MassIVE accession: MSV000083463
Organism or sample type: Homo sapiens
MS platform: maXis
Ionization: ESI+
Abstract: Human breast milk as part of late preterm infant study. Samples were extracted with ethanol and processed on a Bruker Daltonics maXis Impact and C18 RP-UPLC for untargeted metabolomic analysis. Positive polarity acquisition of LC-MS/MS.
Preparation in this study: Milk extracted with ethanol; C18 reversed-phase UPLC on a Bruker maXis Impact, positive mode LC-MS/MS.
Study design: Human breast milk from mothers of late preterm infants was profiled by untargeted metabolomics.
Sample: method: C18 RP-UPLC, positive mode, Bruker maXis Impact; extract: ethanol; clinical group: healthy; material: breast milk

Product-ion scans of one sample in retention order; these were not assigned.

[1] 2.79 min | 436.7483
70.069 39
104.053 53
129.100 93
169.132 38
197.130 47
217.117 100
252.174 34

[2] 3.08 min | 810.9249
183.150 8
226.119 41
230.111 7
248.125 8
327.169 6
328.154 7
345.177 100
346.179 13
347.184 6
436.255 7

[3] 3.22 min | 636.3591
110.072 40
183.149 43
205.118 41
294.182 39
363.209 44
420.232 100
420.730 61
448.231 47
468.756 37
627.355 41

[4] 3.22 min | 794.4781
183.148 7
211.146 19
226.120 34
246.145 18
354.177 24
454.230 11
471.256 100
472.258 31
584.342 8
794.476 99

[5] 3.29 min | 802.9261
183.149 8
198.124 11
226.119 47
230.114 8
248.124 10
327.166 8
328.153 9
345.177 100
346.179 19
436.255 7

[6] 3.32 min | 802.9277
115.085 10
183.150 11
226.118 40
248.122 9
327.167 11
345.177 100
346.180 19
436.254 11
555.312 10
726.363 11

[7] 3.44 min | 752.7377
116.107 27
127.073 9
158.119 52
573.410 21
574.415 7
591.422 100
592.421 44
593.428 11
749.514 65
750.518 37

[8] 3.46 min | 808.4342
136.077 47
183.149 42
205.118 41
280.165 40
427.711 42
476.235 54
476.739 39
578.271 51
691.352 100
729.407 43

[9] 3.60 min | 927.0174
226.119 14
240.095 7
323.170 16
341.183 9
436.253 13
438.235 100
439.240 15
535.332 8
791.440 9
792.446 7

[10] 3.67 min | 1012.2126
243.109 100
372.151 97
426.235 45
485.237 65
522.798 72
644.838 54
735.411 63
735.911 52
763.409 56
782.911 58

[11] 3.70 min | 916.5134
198.126 6
226.119 29
248.124 6
327.167 8
328.151 6
345.177 100
346.181 16
436.256 9
555.312 8
697.370 6

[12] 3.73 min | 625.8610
116.071 6
233.129 7
354.175 5
453.251 5
478.990 4
540.007 10
541.010 8
622.029 45
623.032 100
624.034 16

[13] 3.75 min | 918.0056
226.119 25
323.172 25
341.184 12
408.263 6
436.256 21
438.236 100
439.241 25
564.276 9
624.371 13
774.414 6

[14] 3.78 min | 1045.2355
243.109 90
372.152 100
426.236 51
485.236 74
572.330 66
644.835 49
782.910 51
784.942 60
785.448 57
862.480 59

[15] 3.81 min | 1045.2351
243.110 100
298.177 43
372.152 93
426.236 50
485.237 74
572.332 46
598.319 47
782.908 42
784.943 57
785.444 50

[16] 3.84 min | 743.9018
185.092 29
244.167 38
268.130 100
286.140 74
339.205 20
371.230 22
381.216 31
399.226 21
507.229 26
582.361 31

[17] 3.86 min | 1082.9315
426.234 71
485.239 88
572.331 91
572.833 70
598.319 74
784.942 100
785.447 90
839.455 77
862.481 78
1082.932 73

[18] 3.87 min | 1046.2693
218.114 25
226.122 28
354.177 43
369.193 29
414.235 100
415.240 29
438.235 29
453.244 37
552.314 26
888.996 24

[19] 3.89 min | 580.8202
110.071 25
116.071 68
201.124 100
202.128 11
211.145 11
229.119 21
251.151 20
358.161 17
365.198 12
494.239 17

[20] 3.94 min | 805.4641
147.077 16
226.119 12
244.131 100
245.133 11
300.171 16
354.178 17
369.195 12
453.250 13
504.246 11
552.315 11

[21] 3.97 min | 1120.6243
199.181 80
426.236 71
572.330 73
598.323 81
784.946 100
785.445 90
862.481 75
895.995 68
896.497 73
1120.625 78

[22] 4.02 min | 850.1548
183.150 14
226.119 50
323.173 32
341.183 14
436.255 17
438.237 100
439.238 24
440.246 12
511.288 15
624.369 20

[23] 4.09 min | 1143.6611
233.129 32
261.126 56
354.179 26
376.188 100
377.191 18
453.245 15
468.261 20
475.260 17
552.318 23
1143.661 30

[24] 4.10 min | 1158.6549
199.182 65
227.177 100
426.238 27
784.944 53
785.441 32
862.478 40
952.537 35
1143.653 55
1144.663 36
1158.652 38

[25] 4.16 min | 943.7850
183.151 30
205.119 54
228.136 84
280.165 38
299.173 100
412.256 56
426.235 28
525.340 31
572.330 57
862.482 43

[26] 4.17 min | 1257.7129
138.055 26
228.135 75
299.172 100
366.143 54
412.258 83
525.339 48
638.424 26
784.942 29
1143.658 35
1257.706 31

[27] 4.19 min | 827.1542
169.134 38
199.180 51
226.119 87
227.176 37
244.166 49
410.241 64
584.308 100
584.809 75
677.401 42
776.470 42

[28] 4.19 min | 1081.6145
390.230 40
425.749 100
426.245 57
455.274 29
482.292 58
482.792 33
538.833 31
572.329 54
572.835 31
862.481 34

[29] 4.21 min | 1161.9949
226.119 38
327.167 22
469.278 23
511.288 44
624.372 30
687.384 100
687.885 75
688.386 36
999.570 23
1051.599 37

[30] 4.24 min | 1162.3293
226.119 34
327.167 21
511.292 45
624.375 28
687.384 100
687.886 74
688.387 32
999.067 20
1051.602 35
1052.607 19

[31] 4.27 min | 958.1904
226.119 25
323.173 26
341.184 13
436.260 14
438.237 100
439.240 26
440.245 8
511.290 9
624.378 10
697.373 8

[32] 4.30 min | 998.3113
169.133 68
197.129 94
211.145 47
282.181 44
376.187 47
396.227 44
572.331 57
603.354 52
603.853 52
998.312 100

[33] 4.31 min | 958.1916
226.120 36
323.176 29
325.188 19
436.257 23
438.236 100
439.233 19
440.251 13
470.247 13
511.290 12
625.379 12

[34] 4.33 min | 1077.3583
205.119 51
280.167 48
417.237 61
426.236 61
438.247 57
473.779 43
572.331 100
572.834 56
784.945 47
862.481 62

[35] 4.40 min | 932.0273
110.072 33
129.102 31
183.150 26
211.146 48
326.208 38
484.790 34
507.225 34
640.378 50
753.446 37
932.027 100

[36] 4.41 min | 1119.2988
226.119 70
323.173 12
341.183 100
342.186 18
511.291 20
624.374 14
887.482 15
905.492 19
1051.599 22
1052.606 11

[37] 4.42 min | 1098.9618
226.118 74
300.172 96
354.179 100
369.195 86
387.202 70
426.236 67
453.247 72
468.260 87
572.331 97
862.480 66

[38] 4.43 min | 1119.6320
226.119 80
323.174 15
327.169 12
341.183 100
342.186 18
511.289 20
624.373 15
887.485 15
905.492 16
1051.600 21

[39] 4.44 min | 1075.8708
183.150 12
185.166 9
211.144 11
213.161 12
215.140 100
216.143 14
310.214 14
354.179 10
378.204 24
453.246 10

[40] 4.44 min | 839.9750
116.072 15
183.150 24
211.146 15
226.119 100
227.121 23
323.173 28
341.183 57
355.237 15
511.286 15
624.372 17

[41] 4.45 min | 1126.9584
183.150 35
211.144 44
215.140 100
226.119 46
282.182 34
310.214 34
341.183 71
426.235 24
496.314 27
572.334 26

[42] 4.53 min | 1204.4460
183.150 57
226.118 62
227.177 49
255.171 61
261.123 64
354.179 57
376.189 100
511.288 43
552.313 50
572.330 48

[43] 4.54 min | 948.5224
185.094 22
211.145 33
268.131 90
286.141 100
326.209 31
371.230 43
381.214 73
399.225 67
507.226 29
948.521 93

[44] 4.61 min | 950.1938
185.093 31
211.145 42
268.130 87
286.141 100
326.208 36
371.231 39
381.215 69
399.226 58
507.227 30
948.522 59

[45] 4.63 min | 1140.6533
183.150 40
226.120 100
323.174 51
355.236 42
436.257 45
511.290 55
572.329 36
624.372 65
862.479 33
1051.602 60

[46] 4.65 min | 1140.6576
183.151 35
226.119 100
323.174 39
327.168 34
354.180 35
355.235 35
511.289 37
572.328 32
624.374 52
1051.598 49

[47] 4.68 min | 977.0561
183.150 18
211.145 11
226.120 39
323.173 36
436.259 22
438.238 100
439.236 20
511.289 13
598.304 11
624.375 14

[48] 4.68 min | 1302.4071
226.120 16
323.173 19
341.182 8
436.256 10
438.236 100
439.240 24
440.246 6
511.288 11
624.375 13
1051.602 7

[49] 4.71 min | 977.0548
116.071 14
183.149 20
211.146 25
226.120 44
323.175 27
436.256 28
438.236 100
439.238 23
470.247 10
624.367 16

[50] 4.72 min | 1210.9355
211.145 24
226.119 41
327.166 21
436.254 27
469.283 17
511.290 18
624.373 24
687.383 100
687.888 66
688.387 35

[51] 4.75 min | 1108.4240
183.149 11
211.145 9
226.119 58
323.174 9
345.178 100
346.181 16
408.262 9
436.257 31
555.314 13
780.426 16

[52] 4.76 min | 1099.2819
185.093 24
226.118 43
227.102 27
268.130 76
286.141 100
371.231 43
381.214 82
399.226 75
438.235 30
1099.281 42

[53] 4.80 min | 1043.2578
183.149 12
226.119 38
323.173 20
341.183 12
436.257 19
438.237 100
439.240 29
511.288 12
598.302 9
640.380 12

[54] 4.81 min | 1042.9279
183.149 11
211.145 16
226.119 35
323.172 19
341.182 14
436.257 17
438.236 100
439.240 23
511.287 13
598.302 11

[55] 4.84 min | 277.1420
173.054 9
201.047 97
202.049 10
219.058 100
220.061 6
277.143 15

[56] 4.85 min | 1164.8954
226.119 48
268.128 12
286.140 15
345.178 100
346.180 17
381.215 16
399.226 18
436.257 32
555.315 12
780.425 21

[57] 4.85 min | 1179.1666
183.151 15
226.120 100
323.173 27
341.183 99
342.186 21
436.255 21
511.290 23
624.378 13
887.477 18
905.492 17

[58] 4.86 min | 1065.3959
183.148 24
211.145 28
226.119 85
323.174 25
345.179 100
346.179 19
436.257 51
438.237 25
470.247 16
598.305 18

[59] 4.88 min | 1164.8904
183.149 29
226.119 100
323.174 28
345.178 85
436.259 67
511.288 29
624.376 28
687.385 71
687.886 56
688.385 25

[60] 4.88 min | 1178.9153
183.148 12
226.120 100
227.123 16
323.171 20
341.183 75
342.186 17
436.256 32
511.289 17
624.375 16
905.496 12

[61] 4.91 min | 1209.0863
226.119 27
323.172 16
341.185 9
436.259 15
438.236 100
439.237 18
440.251 9
511.288 11
624.374 9
1059.614 7

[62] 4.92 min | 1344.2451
226.119 12
286.140 7
323.172 14
341.183 6
381.216 6
399.225 7
436.256 8
438.236 100
439.239 23
624.374 6

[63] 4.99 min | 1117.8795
226.119 84
268.168 63
340.163 99
410.242 83
453.247 67
566.331 72
584.309 100
584.809 49
682.368 55
683.373 50

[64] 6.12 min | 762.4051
122.062 6
152.072 7
184.076 7
188.094 7
220.036 14
276.064 18
516.309 100
517.313 29
518.318 6
546.317 14

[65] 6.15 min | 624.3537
477.989 3
540.008 10
558.019 4
622.031 100

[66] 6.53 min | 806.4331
152.070 9
220.037 8
341.306 83
342.312 25
542.322 21
560.336 100
561.340 30
590.349 14
591.352 8
806.439 7

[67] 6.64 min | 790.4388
122.058 12
152.071 21
184.074 46
188.093 8
220.039 12
276.063 11
544.341 100
545.341 30
574.356 20
754.419 7

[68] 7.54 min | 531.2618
303.185 3
319.117 4
375.174 8
376.179 2
431.236 5
487.291 2
489.292 3
529.272 3
531.262 100

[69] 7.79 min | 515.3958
112.028 20
149.013 16
223.051 29
231.143 58
313.206 20
331.216 46
350.258 100
350.762 54
351.262 17
387.243 31

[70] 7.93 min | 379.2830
339.224 10
340.224 9
358.239 5
379.282 100

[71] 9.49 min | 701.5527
97.067 3
184.074 100
185.077 5
266.286 3
279.267 4
337.274 44
338.277 11
339.287 3
364.259 8
559.515 5

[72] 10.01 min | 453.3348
187.037 100
188.041 13
189.050 2
453.335 20

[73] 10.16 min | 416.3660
122.072 5
150.068 31
151.076 100
152.080 13
164.084 4
177.088 5
191.106 19
192.107 4
205.123 4
416.366 28

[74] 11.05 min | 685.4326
683.526 4
685.436 100
